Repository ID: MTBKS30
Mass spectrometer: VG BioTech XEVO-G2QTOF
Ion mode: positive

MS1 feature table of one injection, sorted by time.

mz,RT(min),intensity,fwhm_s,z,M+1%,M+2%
473.245,3.73,1.6e2,7,-,-,-
625.377,3.73,1.4e2,4,-,-,-
355.105,3.73,1.3e2,9,-,-,-
169.977,3.76,3.8e2,4,-,-,-
427.172,3.76,2.1e2,3,-,-,-
144.085,3.76,2.1e2,4,-,-,-
688.265,3.76,1.7e2,3,-,-,-
934.278,3.77,3.0e2,4,-,-,-
127.038,3.77,3.0e2,4,-,-,-
443.219,3.77,2.4e2,3,-,-,-
111.080,3.77,1.3e2,8,-,-,-
401.151,3.77,1.3e2,4,-,-,-
145.050,3.77,4.4e2,5,-,-,-
253.144,3.77,4.3e2,5,-,-,-
933.257,3.77,4.2e2,7,-,-,-
174.077,3.77,3.1e2,2,-,-,-
265.089,3.77,2.7e2,2,-,-,-
441.243,3.77,2.5e2,4,-,-,-
395.191,3.77,2.4e2,2,-,-,-
182.987,3.77,2.2e2,5,-,-,-
387.191,3.77,1.9e2,8,-,-,-
933.299,3.77,1.5e2,7,-,-,-
112.021,3.77,1.5e2,7,-,-,-
163.061,3.78,4.2e2,4,-,-,-
842.295,3.78,3.2e2,2,-,-,-
133.050,3.78,3.1e2,4,-,-,-
189.127,3.78,3.0e2,5,-,-,-
225.147,3.78,2.5e2,8,-,-,-
277.092,3.78,2.3e2,2,-,-,-
427.147,3.78,2.3e2,3,-,-,-
419.150,3.78,1.8e2,3,-,-,-
316.060,3.78,1.8e2,3,-,-,-
309.008,3.78,1.8e2,4,-,-,-
245.142,3.78,1.6e2,2,-,-,-
97.028,3.79,4.9e2,3,-,-,-
417.173,3.79,4.4e2,3,-,-,-
289.164,3.79,4.2e2,3,-,-,-
85.028,3.79,3.7e2,3,-,-,-
217.071,3.79,3.4e2,3,-,-,-
425.148,3.79,2.5e2,3,-,-,-
115.038,3.79,2.0e2,4,-,-,-
414.164,3.80,3.2e2,3,-,-,-
934.255,3.80,2.8e2,3,-,-,-
112.017,3.80,2.1e2,5,-,-,-
307.014,3.80,1.7e2,3,-,-,-
147.042,3.81,2.4e2,5,-,-,-
654.251,3.81,1.6e2,3,-,-,-
111.020,3.81,4.9e2,8,-,-,-
377.138,3.81,2.6e2,4,-,-,-
227.129,3.81,1.5e2,2,-,-,-
235.130,3.81,1.4e2,4,-,-,-
394.250,3.81,1.3e2,4,-,-,-
149.931,3.81,1.3e2,4,-,-,-
110.020,3.82,4.0e2,5,-,-,-
177.054,3.82,3.4e2,4,-,-,-
127.042,3.82,2.1e2,2,-,-,-
211.133,3.82,1.6e2,4,-,-,-
175.149,3.82,1.4e2,5,-,-,-
389.132,3.82,1.4e2,3,-,-,-
199.134,3.82,1.4e2,4,-,-,-
359.173,3.83,5.5e2,4,-,-,-
449.098,3.83,1.9e2,2,-,-,-
371.146,3.83,1.8e2,2,-,-,-
482.196,3.83,1.7e2,3,-,-,-
199.990,3.83,1.5e2,4,-,-,-
481.183,3.83,4.1e2,1,-,-,-
186.957,3.83,2.5e2,11,-,-,-
963.278,3.84,2.4e2,1,-,-,-
143.041,3.84,1.6e2,3,-,-,-
109.102,3.84,1.3e2,2,-,-,-
387.142,3.84,4.8e2,3,-,-,-
130.008,3.84,3.5e2,2,-,-,-
128.949,3.84,2.9e2,3,-,-,-
924.286,3.84,1.9e2,2,-,-,-
183.098,3.84,1.9e2,4,-,-,-
148.058,3.84,1.7e2,9,-,-,-
147.930,3.84,1.6e2,2,-,-,-
135.119,3.84,2.7e2,3,-,-,-
183.103,3.85,1.7e2,8,-,-,-
202.951,3.85,1.7e2,1,-,-,-
153.127,3.85,2.1e2,3,-,-,-
171.150,3.85,2.0e2,2,-,-,-
592.288,3.85,2.0e2,3,-,-,-
205.125,3.85,3.1e2,1,-,-,-
182.984,3.85,2.6e2,14,-,-,-
167.107,3.85,2.1e2,6,-,-,-
366.137,3.85,2.0e2,2,-,-,-
209.156,3.85,1.8e2,2,-,-,-
129.093,3.85,1.4e2,3,-,-,-
389.221,3.86,2.5e2,2,-,-,-
154.990,3.86,2.1e2,11,-,-,-
181.122,3.86,2.1e2,1,-,-,-
963.300,3.86,1.3e2,1,-,-,-
169.122,3.86,3.0e2,2,-,-,-
196.062,3.86,2.8e2,3,-,-,-
503.190,3.86,2.3e2,2,-,-,-
202.955,3.86,1.6e2,1,-,-,-
171.998,3.86,1.3e2,8,-,-,-
207.140,3.87,5.8e2,7,-,-,-
191.108,3.87,2.7e2,6,-,-,-
